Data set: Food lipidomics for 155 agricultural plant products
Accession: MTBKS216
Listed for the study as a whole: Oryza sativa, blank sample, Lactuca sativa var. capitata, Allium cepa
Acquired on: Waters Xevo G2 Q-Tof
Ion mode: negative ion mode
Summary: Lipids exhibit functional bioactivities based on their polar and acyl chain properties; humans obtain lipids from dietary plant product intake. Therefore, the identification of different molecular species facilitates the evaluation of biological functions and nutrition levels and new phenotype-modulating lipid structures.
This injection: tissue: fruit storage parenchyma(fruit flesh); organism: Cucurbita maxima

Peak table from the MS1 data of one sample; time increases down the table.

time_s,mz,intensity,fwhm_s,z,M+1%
330,893.662,9.3e2,3,-,-
330,954.657,9.2e2,4,-,-
331,691.436,9.6e2,5,-,-
331,975.684,7.8e2,3,-,-
332,798.599,4.1e3,4,1,51
332,763.608,2.5e3,4,1,49
333,963.677,1.4e3,6,-,-
333,671.462,1.0e3,11,-,-
333,669.449,1.9e3,5,-,-
334,962.662,2.1e3,3,-,-
334,693.444,8.8e2,7,-,-
334,975.748,9.1e2,2,-,-
336,975.757,8.6e2,4,-,-
337,789.621,3.5e3,5,1,60
337,693.449,8.0e2,3,-,-
337,871.612,1.1e3,2,-,-
337,637.591,1.0e3,3,-,-
338,881.648,3.4e3,5,1,69
339,871.622,1.0e3,4,1,80
339,743.615,8.8e2,2,-,-
341,716.591,9.2e2,4,-,-
341,669.450,1.8e3,9,-,-
341,743.616,7.8e2,2,-,-
341,726.627,9.9e2,2,-,-
342,976.745,8.6e2,9,-,-
342,197.807,1.1e3,6,-,-
343,180.839,1.2e3,7,-,-
343,978.770,9.3e2,5,-,-
343,669.457,1.3e3,2,-,-
344,824.618,1.4e3,5,1,47
344,989.684,1.3e3,2,-,-
344,907.688,1.1e3,3,1,59
344,906.678,1.1e3,3,-,-
344,977.761,1.6e3,5,-,-
344,916.713,1.6e3,5,1,78
344,870.662,9.6e2,3,-,-
345,988.686,1.7e3,5,-,-
346,813.626,1.1e3,6,-,-
346,195.813,9.4e2,2,-,-
346,812.616,2.2e3,4,-,-
347,669.451,1.4e3,10,-,-
348,976.697,1.5e3,5,-,-
348,881.654,2.8e3,4,1,64
348,976.683,1.3e3,2,-,-
348,871.626,8.6e2,4,-,-
349,180.842,9.6e2,5,-,-
350,800.618,4.2e3,7,1,51
350,882.666,1.3e3,2,-,-
351,858.646,1.2e3,3,-,-
351,857.649,2.1e3,5,-,-
352,109.042,1.0e3,2,-,-
354,197.808,9.2e2,2,-,-
354,710.630,1.6e3,4,-,-
354,109.041,1.2e3,8,-,-
354,195.810,7.7e2,4,-,-
354,874.645,1.0e3,10,-,-
355,691.436,8.2e2,10,-,-
356,670.457,8.0e2,4,-,-
356,883.667,6.4e3,5,1,59
357,180.840,1.2e3,8,-,-
357,669.447,1.7e3,7,-,-
358,873.641,1.6e3,6,-,-
358,672.462,7.7e2,2,-,-
359,109.043,9.2e2,2,-,-
359,884.679,1.5e3,2,-,-
360,826.634,3.5e3,6,1,62
361,176.846,1.4e3,2,-,-
361,176.843,1.8e3,12,-,-
361,669.451,1.4e3,4,-,-
361,857.651,7.3e3,5,-,-
361,847.626,1.9e3,6,-,-
362,858.655,3.8e3,5,-,-
362,991.720,1.2e3,3,-,-
362,195.814,8.1e2,2,-,-
363,849.630,8.4e2,4,-,-
364,990.695,1.9e3,2,1,65
364,815.635,1.4e3,4,1,35
365,814.635,2.7e3,5,-,-
365,669.453,1.3e3,3,-,-
367,873.637,1.3e3,1,-,-
367,953.706,8.1e2,3,-,-
367,883.666,5.3e3,5,1,61
368,1003.747,2.4e3,5,1,67
370,859.666,8.9e3,5,1,53
370,669.447,1.8e3,13,-,-
370,849.634,1.8e3,6,1,45
372,176.845,1.2e3,3,-,-
373,109.041,9.6e2,3,-,-
374,195.810,9.2e2,5,-,-
375,980.763,8.2e2,6,1,83
375,885.681,1.0e4,5,1,51
375,840.648,1.0e3,4,-,-
376,875.650,2.0e3,6,1,62
378,1004.715,1.0e3,2,1,40
378,671.461,9.5e2,5,-,-
378,985.739,8.4e2,6,1,60
379,670.458,1.1e3,2,-,-
379,840.638,1.1e3,3,-,-
379,180.840,1.2e3,3,-,-
379,669.456,1.3e3,2,-,-
